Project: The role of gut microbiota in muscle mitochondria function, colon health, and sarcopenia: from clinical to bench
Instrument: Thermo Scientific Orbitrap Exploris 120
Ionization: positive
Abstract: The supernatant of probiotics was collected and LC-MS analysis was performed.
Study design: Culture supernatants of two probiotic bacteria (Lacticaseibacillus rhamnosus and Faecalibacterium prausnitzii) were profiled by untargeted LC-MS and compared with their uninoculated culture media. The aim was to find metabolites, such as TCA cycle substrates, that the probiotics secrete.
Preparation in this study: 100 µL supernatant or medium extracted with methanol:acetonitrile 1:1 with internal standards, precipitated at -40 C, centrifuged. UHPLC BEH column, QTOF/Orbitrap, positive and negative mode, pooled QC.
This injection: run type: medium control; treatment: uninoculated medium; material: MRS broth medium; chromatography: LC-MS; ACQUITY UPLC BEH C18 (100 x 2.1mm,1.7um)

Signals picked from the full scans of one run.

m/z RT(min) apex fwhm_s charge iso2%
192.2 0.46 3.7e6 5 - -
996.2 0.46 3.6e6 5 - -
817.6 0.46 3.6e6 6 - -
885.6 0.46 3.5e6 6 - -
855.9 0.46 3.2e6 7 - -
1134.3 0.46 3.2e6 7 - -
832.3 0.46 3.1e6 8 - -
832.6 0.46 2.8e6 6 - -
1165.8 0.46 2.7e6 9 - -
547.9 0.46 2.4e6 3 - -
1016.7 0.46 1.9e6 4 - -
680.5 0.47 6.9e6 4 - -
976.2 0.47 6.0e6 5 - -
680.1 0.47 5.7e6 3 1 -
952.7 0.47 5.0e6 6 - -
996.7 0.47 4.6e6 7 - -
679.8 0.47 3.6e6 3 - -
818.2 0.47 3.1e6 7 - -
1017.7 0.47 2.5e6 8 - -
1164.8 0.47 1.6e6 7 - -
708.0 0.48 7.0e6 3 - -
703.5 0.48 6.6e6 3 - -
997.7 0.48 6.5e6 5 1 -
1046.2 0.48 5.8e6 8 - -
1020.2 0.48 5.3e6 7 - -
708.5 0.48 4.8e6 4 - -
998.2 0.48 4.7e6 5 - -
997.2 0.48 4.4e6 7 - -
688.5 0.48 4.3e6 4 - -
687.5 0.48 3.3e6 3 - -
789.2 0.48 3.2e6 5 - -
847.2 0.48 2.9e6 5 - -
984.7 0.48 2.6e6 3 - -
886.0 0.48 2.6e6 8 - -
1039.7 0.48 2.1e6 5 - -
1156.3 0.48 2.0e6 9 - -
723.8 0.50 7.8e6 5 - -
694.8 0.50 6.6e6 4 - -
1054.7 0.50 6.6e6 4 1 -
715.2 0.50 6.1e6 5 - -
729.5 0.50 5.8e6 7 - -
700.8 0.50 5.5e6 4 - -
695.8 0.50 5.3e6 3 - -
820.9 0.50 5.0e6 5 - -
700.5 0.50 4.9e6 4 - -
1018.7 0.50 4.7e6 6 - -
730.0 0.50 4.7e6 2 - -
714.5 0.50 4.7e6 4 - -
856.3 0.50 4.7e6 5 - -
820.6 0.50 4.3e6 7 - -
850.3 0.50 4.0e6 6 - -
1019.2 0.50 4.0e6 8 - -
686.1 0.50 3.9e6 4 - -
835.3 0.50 3.8e6 7 - -
699.8 0.50 3.7e6 3 - -
714.8 0.50 3.5e6 5 - -
865.0 0.50 3.4e6 7 - -
700.1 0.50 3.4e6 5 - -
1178.8 0.50 3.3e6 6 1 -
591.4 0.50 3.0e6 3 - -
871.3 0.50 2.8e6 7 - -
401.8 0.50 2.5e6 10 - -
833.3 0.50 2.5e6 4 - -
379.7 0.50 2.4e6 7 - -
1018.2 0.50 2.2e6 7 - -
728.5 0.50 1.9e6 7 - -
368.7 0.50 1.9e6 7 - -
1166.3 0.50 1.7e6 9 - -
885.3 0.50 1.4e6 6 - -
1056.2 0.51 7.5e6 3 - -
747.2 0.51 7.3e6 5 - -
812.9 0.51 6.7e6 9 - -
1077.7 0.51 6.6e6 4 1 -
1134.8 0.51 6.4e6 11 1 -
1135.3 0.51 6.3e6 11 - -
841.9 0.51 5.9e6 6 - -
1019.7 0.51 5.7e6 5 - -
729.9 0.51 5.6e6 6 - -
1179.3 0.51 5.4e6 5 1 -
401.3 0.51 5.3e6 12 - -
1156.8 0.51 5.3e6 9 - -
715.8 0.51 5.2e6 3 - -
842.3 0.51 4.7e6 7 - -
751.5 0.51 4.5e6 3 - -
729.2 0.51 4.4e6 7 - -
1078.3 0.51 4.0e6 9 - -
1063.7 0.51 3.6e6 11 - -
1040.7 0.51 3.6e6 8 - -
895.3 0.51 3.4e6 6 - -
1064.2 0.51 3.3e6 4 - -
1062.7 0.51 3.2e6 7 - -
1158.3 0.51 3.1e6 7 - -
83.1 0.51 3.0e6 3 - -
837.3 0.51 2.9e6 9 - -
1143.8 0.51 2.8e6 10 - -
714.2 0.51 2.7e6 3 - -
1144.3 0.51 2.3e6 5 - -
81.5 0.51 2.1e6 3 - -
851.3 0.52 7.8e6 7 - -
628.9 0.52 6.8e6 5 - -
